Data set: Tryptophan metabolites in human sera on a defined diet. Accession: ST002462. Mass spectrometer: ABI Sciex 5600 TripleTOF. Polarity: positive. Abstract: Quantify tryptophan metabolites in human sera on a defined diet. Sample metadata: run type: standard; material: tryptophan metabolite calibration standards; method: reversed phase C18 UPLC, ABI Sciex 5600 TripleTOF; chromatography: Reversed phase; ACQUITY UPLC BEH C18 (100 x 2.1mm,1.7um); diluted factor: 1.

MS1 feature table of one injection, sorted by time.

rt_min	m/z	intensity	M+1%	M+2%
7.86	214.922	2.1e2	-	-
7.86	144.116	1.7e2	-	-
7.86	234.119	1.7e2	-	-
7.86	355.115	1.5e2	-	-
7.86	178.141	1.4e2	-	-
7.86	167.092	1.3e2	-	-
7.86	186.242	1.3e2	-	-
7.86	154.102	1.3e2	-	-
7.86	235.234	1.2e2	-	-
7.86	112.086	1.2e2	-	-
7.86	246.891	1.1e2	-	-
7.86	148.107	1.0e2	-	-
7.86	290.887	1.0e2	-	-
7.86	113.117	9.5e1	-	-
7.86	137.977	8.7e1	-	-
7.86	82.020	8.6e1	-	-
7.86	147.059	6.8e1	-	-
7.94	97.962	1.8e2	-	-
7.94	313.179	1.7e2	-	-
7.94	196.934	1.5e2	-	-
7.94	144.975	1.5e2	-	-
7.94	253.982	1.1e2	-	-
7.94	163.092	1.1e2	-	-
7.94	221.144	1.1e2	-	-
7.94	201.095	1.0e2	-	-
7.94	237.968	1.0e2	-	-
7.94	158.018	9.7e1	-	-
7.94	139.977	9.6e1	-	-
7.94	160.979	9.4e1	-	-
7.94	210.959	9.4e1	-	-
7.94	127.972	8.4e1	-	-
7.94	199.193	7.8e1	-	-
7.94	198.095	7.7e1	-	-
7.98	191.956	1.1e2	-	-
7.98	116.984	1.0e2	-	-
7.98	130.099	8.3e1	-	-
7.98	137.078	8.3e1	-	-
7.98	161.114	7.6e1	-	-
7.98	177.074	7.5e1	-	-
7.98	137.109	5.7e1	-	-
7.98	56.015	5.2e1	-	-
7.98	81.058	5.0e1	-	-
7.98	113.070	4.6e1	-	-
7.98	52.008	3.9e1	-	-
8.01	109.110	2.1e2	-	-
8.01	192.158	2.0e2	-	-
8.01	111.054	1.9e2	-	-
8.01	125.998	1.8e2	-	-
8.01	145.064	1.8e2	-	-
8.01	158.098	1.8e2	-	-
8.01	301.176	1.7e2	-	-
8.01	137.074	1.7e2	-	-
8.01	98.069	1.7e2	-	-
8.01	133.943	1.7e2	-	-
8.01	146.945	1.7e2	-	-
8.01	217.882	1.6e2	-	-
8.01	118.948	1.5e2	-	-
8.01	94.073	1.5e2	-	-
8.01	139.054	1.4e2	-	-
8.01	186.136	1.3e2	-	-
8.01	86.103	1.3e2	-	-
8.01	114.065	1.3e2	-	-
8.01	107.095	1.2e2	-	-
8.01	105.964	1.2e2	-	-
8.01	229.169	1.2e2	-	-
8.01	215.996	1.2e2	-	-
8.01	88.082	1.1e2	-	-
8.01	197.938	1.1e2	-	-
8.01	265.134	1.1e2	-	-
8.01	151.937	1.1e2	-	-
8.01	96.052	1.0e2	-	-
8.01	367.346	1.0e2	-	-
8.01	197.907	9.2e1	-	-
8.01	148.949	8.8e1	-	-
8.01	86.948	8.6e1	-	-
8.01	175.058	8.1e1	-	-
8.01	147.057	7.2e1	-	-
8.01	111.090	6.3e1	-	-
8.01	245.882	6.2e1	-	-
8.01	181.119	5.3e1	-	-
8.05	149.075	2.2e2	-	-
8.05	86.066	1.0e2	-	-
8.05	113.045	1.0e2	-	-
8.05	64.002	7.6e1	-	-
8.05	70.070	4.2e1	-	-
8.09	171.167	1.5e2	-	-
8.09	185.947	4.3e1	-	-
8.13	209.103	9.2e1	-	-
8.17	169.110	1.1e2	-	-
8.17	355.153	1.1e2	-	-
8.17	209.141	9.3e1	-	-
8.17	207.121	8.6e1	-	-
8.17	193.106	7.4e1	-	-
8.17	189.885	6.1e1	-	-
8.21	262.889	2.3e2	-	-
8.21	125.105	1.2e2	-	-
8.21	155.094	1.2e2	-	-
8.21	172.115	1.1e2	-	-
8.21	295.185	1.1e2	-	-
8.21	383.341	1.1e2	-	-
8.21	169.105	8.8e1	-	-
8.21	131.942	7.5e1	-	-
8.21	351.346	7.0e1	-	-
8.21	327.117	5.6e1	-	-
8.21	80.946	4.5e1	-	-
8.24	270.311	1.1e2	-	-
8.24	172.879	8.9e1	-	-
8.24	223.935	8.3e1	-	-
8.24	207.972	7.8e1	-	-
8.24	152.085	7.0e1	-	-
8.28	267.153	2.0e2	-	-
8.28	237.138	1.9e2	-	-
8.28	305.194	1.7e2	-	-
8.28	279.192	1.6e2	-	-
8.28	116.980	1.2e2	-	-
8.28	192.970	1.2e2	-	-
8.28	201.910	1.2e2	-	-
8.28	183.124	1.1e2	-	-
8.28	121.076	1.1e2	-	-
8.28	151.091	1.1e2	-	-
8.28	132.014	1.0e2	-	-
8.28	276.944	9.1e1	-	-
8.28	127.971	9.0e1	-	-
8.28	139.975	8.8e1	-	-
8.28	144.996	8.7e1	-	-
8.28	162.071	8.2e1	-	-
8.28	183.098	7.7e1	-	-
8.28	155.987	7.7e1	-	-
8.28	167.052	7.1e1	-	-
8.28	111.127	6.6e1	-	-
8.36	223.196	7.1e1	-	-
8.40	132.000	6.7e1	-	-
8.40	88.119	4.4e1	-	-
8.47	309.266	1.2e2	-	-
8.47	109.075	7.3e1	-	-
8.47	115.094	5.3e1	-	-
8.51	226.112	2.3e2	-	-
8.51	217.982	2.1e2	-	-
8.51	184.136	1.6e2	-	-
8.51	132.115	7.8e1	-	-
8.51	156.118	6.9e1	-	-
8.51	166.109	6.2e1	-	-
8.51	173.148	2.9e1	-	-
8.55	213.139	1.0e2	-	-
8.55	165.109	8.7e1	-	-
8.59	214.921	1.6e2	-	-
8.59	116.979	1.4e2	-	-
8.59	237.176	1.4e2	-	-
8.59	167.126	1.1e2	-	-
8.59	255.262	1.1e2	-	-
8.59	188.075	1.0e2	-	-
8.59	140.977	8.6e1	-	-
8.59	175.128	8.6e1	-	-
8.59	207.197	7.8e1	-	-
8.59	245.107	7.6e1	-	-
8.59	181.138	6.5e1	-	-
8.59	197.114	6.1e1	-	-
8.59	135.132	5.0e1	-	-
8.59	77.947	4.3e1	-	-
8.59	115.104	4.0e1	-	-
8.66	300.182	1.7e2	-	-
8.66	183.121	1.7e2	-	-
8.66	235.157	1.3e2	-	-
8.66	131.941	1.3e2	-	-
8.66	161.114	1.1e2	-	-
8.66	261.162	1.1e2	-	-
8.66	160.979	9.8e1	-	-
8.66	209.140	9.8e1	-	-
8.66	192.160	7.0e1	-	-
8.66	88.083	5.1e1	-	-
8.66	86.948	4.0e1	-	-
8.70	172.011	1.3e2	-	-
8.70	187.084	1.1e2	-	-
8.70	94.073	1.1e2	-	-
8.70	75.951	1.0e2	-	-
8.70	268.135	9.7e1	-	-
8.70	195.122	8.2e1	-	-
8.70	132.974	8.1e1	-	-
8.70	141.105	8.0e1	-	-
8.70	185.111	7.0e1	-	-
8.70	67.032	5.4e1	-	-
8.70	213.908	5.0e1	-	-
8.74	137.074	2.2e2	-	-
8.74	234.010	2.2e2	-	-
8.74	103.965	2.1e2	-	-
8.74	279.192	2.1e2	-	-
8.74	273.200	2.0e2	-	-
8.74	218.952	2.0e2	-	-
8.74	241.133	1.9e2	-	-
8.74	196.908	1.8e2	-	-
8.74	261.179	1.8e2	-	-
8.74	138.993	1.8e2	-	-
8.74	140.001	1.7e2	-	-
8.74	142.100	1.6e2	-	-
8.74	132.015	1.6e2	-	-
8.74	181.111	1.5e2	-	-
8.74	191.958	1.5e2	-	-
8.74	225.282	1.5e2	-	-
8.74	367.341	1.5e2	-	-
8.74	184.905	1.4e2	-	-
8.74	143.048	1.4e2	-	-
8.74	158.134	1.4e2	-	-
8.74	137.108	1.3e2	-	-
8.74	302.180	1.3e2	-	-
8.74	195.970	1.3e2	-	-
8.74	148.951	1.3e2	-	-
8.74	143.120	1.3e2	-	-
8.74	241.913	1.3e2	-	-
8.74	189.982	1.2e2	-	-
8.74	223.160	1.2e2	-	-
8.74	253.173	1.1e2	-	-
8.74	192.965	1.1e2	-	-
8.74	231.103	1.0e2	-	-
8.74	155.990	1.0e2	-	-
8.74	81.943	1.0e2	-	-
8.74	200.113	9.6e1	-	-
8.74	199.191	9.6e1	-	-
8.74	155.123	9.5e1	-	-
8.74	133.041	9.3e1	-	-
8.74	201.033	9.1e1	-	-
8.74	166.104	8.8e1	-	-
8.74	95.057	8.7e1	-	-
8.74	121.978	8.4e1	-	-
8.74	179.124	8.0e1	-	-
8.74	127.985	7.7e1	-	-
8.74	114.065	6.3e1	-	-
8.74	97.110	5.9e1	-	-
8.74	133.115	5.9e1	-	-
8.74	133.077	5.4e1	-	-
8.74	252.136	5.4e1	-	-
8.74	205.181	4.9e1	-	-
8.78	85.001	1.4e2	-	-
8.78	128.083	8.0e1	-	-
8.78	72.086	5.1e1	-	-
8.78	116.082	4.7e1	-	-
8.78	99.089	4.2e1	-	-
8.82	113.045	1.0e2	-	-
8.82	123.129	9.9e1	-	-
8.82	215.997	8.0e1	-	-
8.86	116.983	1.4e2	-	-
8.86	109.077	8.4e1	-	-
8.86	371.361	7.5e1	-	-
8.86	177.074	7.1e1	-	-
8.86	195.141	6.4e1	-	-
8.89	225.937	1.1e2	-	-
8.89	270.310	1.1e2	-	-
8.89	87.051	6.4e1	-	-
8.93	171.167	8.1e1	-	-
8.93	187.979	7.5e1	-	-
8.93	267.190	5.9e1	-	-
8.93	113.070	5.6e1	-	-
8.93	149.075	4.8e1	-	-
8.97	125.107	2.1e2	-	-
8.97	172.115	2.0e2	-	-
8.97	201.094	1.5e2	-	-
8.97	127.050	1.5e2	-	-
8.97	116.936	1.3e2	-	-
8.97	135.057	1.2e2	-	-
8.97	145.065	1.1e2	-	-
8.97	152.085	9.9e1	-	-
8.97	186.005	9.7e1	-	-
8.97	138.142	9.4e1	-	-
8.97	86.066	9.0e1	-	-
8.97	137.978	7.3e1	-	-
9.01	95.093	1.1e2	-	-
9.01	371.146	1.1e2	-	-
9.01	163.958	9.7e1	-	-
9.01	178.140	9.7e1	-	-
9.01	115.099	9.6e1	-	-
9.01	83.055	8.5e1	-	-
9.01	176.993	7.7e1	-	-
9.01	219.922	7.5e1	-	-
9.01	392.339	6.7e1	-	-
9.01	111.054	6.6e1	-	-
9.01	193.105	6.6e1	-	-
9.01	122.093	6.1e1	-	-
9.01	219.130	5.6e1	-	-
9.01	52.008	5.0e1	-	-
9.09	59.053	1.5e2	-	-
9.09	79.005	1.1e2	-	-
9.09	68.998	1.0e2	-	-
9.09	56.015	7.3e1	-	-
9.09	91.021	6.2e1	-	-
9.09	87.931	5.3e1	-	-
9.12	187.079	2.2e2	-	-
9.12	110.971	2.1e2	-	-
9.12	154.982	2.0e2	-	-
9.12	258.917	2.0e2	-	-
9.12	218.891	1.8e2	-	-
9.12	129.983	1.8e2	-	-
9.12	115.951	1.7e2	-	-
9.12	85.948	1.7e2	-	-
9.12	234.009	1.7e2	-	-
9.12	112.085	1.6e2	-	-
9.12	261.159	1.6e2	-	-
9.12	100.084	1.6e2	-	-
9.12	123.092	1.5e2	-	-
9.12	141.083	1.5e2	-	-
9.12	181.951	1.5e2	-	-
9.12	267.155	1.5e2	-	-
9.12	221.178	1.5e2	-	-
9.12	309.244	1.4e2	-	-
9.12	179.088	1.3e2	-	-
9.12	99.053	1.3e2	-	-
9.12	203.074	1.3e2	-	-
9.12	224.096	1.2e2	-	-
9.12	113.117	1.2e2	-	-
9.12	102.022	1.2e2	-	-
9.12	86.102	1.0e2	-	-
9.12	217.027	9.8e1	-	-
9.12	135.093	9.1e1	-	-
9.12	123.110	7.6e1	-	-
9.12	206.047	4.8e1	-	-
9.16	137.077	1.1e2	-	-
9.16	200.096	7.5e1	-	-
9.16	104.964	7.1e1	-	-
9.16	383.339	6.5e1	-	-
9.16	154.104	6.5e1	-	-
9.16	53.942	5.1e1	-	-
9.16	80.003	4.5e1	-	-
9.20	185.138	2.3e2	-	-
9.20	237.138	2.0e2	-	-
9.20	275.922	2.0e2	-	-
9.20	179.125	2.0e2	-	-
9.20	243.914	2.0e2	-	-
9.20	182.982	1.9e2	-	-
9.20	109.110	1.8e2	-	-
9.20	177.109	1.8e2	-	-
9.20	236.200	1.7e2	-	-
9.20	252.132	1.7e2	-	-
9.20	302.177	1.5e2	-	-
9.20	91.512	1.4e2	-	-
9.20	196.933	1.3e2	-	-
9.20	336.169	1.3e2	-	-
9.20	158.019	1.2e2	-	-
9.20	144.996	1.2e2	-	-
9.20	158.098	1.2e2	-	-
9.20	96.052	1.0e2	-	-
9.20	142.098	9.7e1	-	-
9.20	122.072	9.0e1	-	-
9.20	164.161	8.9e1	-	-
9.20	163.128	8.9e1	-	-
9.20	105.964	8.4e1	-	-
9.20	193.937	8.1e1	-	-
9.20	275.195	7.7e1	-	-
9.20	105.079	7.1e1	-	-
9.24	270.311	9.6e1	-	-
9.24	215.114	8.2e1	-	-
9.24	100.941	7.3e1	-	-
9.24	88.119	4.3e1	-	-
9.28	217.885	2.1e2	-	-
9.28	107.960	1.8e2	-	-
9.28	127.090	1.8e2	-	-
9.28	300.182	1.7e2	-	-
9.28	144.080	1.5e2	-	-
9.28	201.030	1.4e2	-	-
9.28	132.977	1.4e2	-	-
9.28	207.122	1.2e2	-	-
9.28	139.978	9.2e1	-	-
9.28	156.118	8.0e1	-	-
9.28	175.059	5.4e1	-	-
9.32	77.946	4.9e1	-	-
9.35	241.915	1.9e2	-	-
9.35	246.891	1.5e2	-	-
9.35	151.092	8.1e1	-	-
9.35	132.115	4.6e1	-	-
9.39	70.996	2.1e2	-	-
9.39	127.974	1.2e2	-	-
9.39	71.995	2.8e1	-	-
9.43	181.105	2.0e2	-	-
9.43	413.319	2.0e2	-	-
9.43	183.098	1.9e2	-	-
9.43	251.195	1.8e2	-	-
9.43	225.986	1.6e2	-	-
9.43	293.230	1.5e2	-	-
9.43	213.139	1.5e2	-	-
9.43	170.112	1.4e2	-	-
9.43	191.125	1.3e2	-	-
9.43	148.950	1.3e2	-	-
9.43	207.123	1.2e2	-	-
9.43	139.090	1.2e2	-	-
9.43	132.000	1.1e2	-	-
9.43	155.018	1.1e2	-	-
9.43	137.077	1.0e2	-	-
9.43	172.113	9.9e1	-	-
9.43	101.068	9.0e1	-	-
9.43	100.121	8.5e1	-	-
9.43	127.123	7.5e1	-	-
9.43	93.078	7.3e1	-	-
9.43	181.143	6.4e1	-	-
9.43	118.972	5.7e1	-	-
9.47	61.011	1.2e2	-	-
9.47	74.065	8.0e1	-	-
9.47	209.141	7.8e1	-	-
9.47	114.067	7.1e1	-	-
9.47	81.058	5.4e1	-	-
9.47	307.194	4.8e1	-	-
9.47	240.123	4.3e1	-	-
9.51	179.126	2.3e2	-	-
9.51	220.208	2.0e2	-	-
